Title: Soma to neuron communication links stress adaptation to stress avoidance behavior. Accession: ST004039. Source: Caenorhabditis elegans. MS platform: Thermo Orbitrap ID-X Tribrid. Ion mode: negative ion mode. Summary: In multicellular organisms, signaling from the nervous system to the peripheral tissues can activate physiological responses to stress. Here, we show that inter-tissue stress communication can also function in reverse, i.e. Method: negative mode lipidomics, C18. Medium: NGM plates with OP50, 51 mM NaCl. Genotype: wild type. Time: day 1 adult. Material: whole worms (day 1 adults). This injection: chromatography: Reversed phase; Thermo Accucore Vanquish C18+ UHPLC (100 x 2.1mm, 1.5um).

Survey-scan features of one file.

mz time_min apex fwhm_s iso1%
808.5125 6.20 4.1e5 9 56
454.3535 6.20 2.7e5 8 -
880.5699 6.20 1.3e5 15 60
856.5699 6.20 9.7e4 18 45
447.2597 6.20 8.2e4 243 -
427.3426 6.23 3.5e5 8 -
285.1343 6.23 2.4e5 213 -
447.2233 6.23 2.1e5 157 -
773.4390 6.23 1.9e5 6 -
414.3586 6.23 1.2e5 6 -
329.1969 6.23 1.1e5 128 -
453.2340 6.23 8.4e4 20 -
420.2317 6.23 8.1e4 32 -
330.1639 6.23 7.7e4 116 -
397.2229 6.23 7.0e4 648 -
589.5175 6.25 4.4e5 8 44
772.5124 6.25 3.4e5 8 49
433.2076 6.25 2.6e5 308 -
283.2475 6.25 2.3e5 8 -
512.2446 6.25 2.2e5 11 -
459.2242 6.25 2.1e5 11 37
535.2759 6.25 1.6e5 199 -
385.1864 6.25 1.5e5 32 -
1082.7775 6.25 1.3e5 11 60
285.0981 6.25 1.2e5 11 -
343.2487 6.25 1.2e5 36 -
357.2279 6.25 1.2e5 199 -
403.1606 6.25 9.6e4 46 -
399.1658 6.25 9.5e4 79 -
295.1187 6.25 9.5e4 27 -
381.2408 6.25 8.7e4 8 -
301.0930 6.25 8.0e4 12 -
318.1638 6.25 8.0e4 93 -
274.1012 6.25 7.8e4 21 -
481.2288 6.25 7.6e4 18 -
297.0979 6.25 7.5e4 15 -
390.1848 6.25 7.3e4 81 -
257.0665 6.25 7.3e4 12 -
473.2025 6.25 6.9e4 227 -
438.1978 6.25 6.8e4 11 -
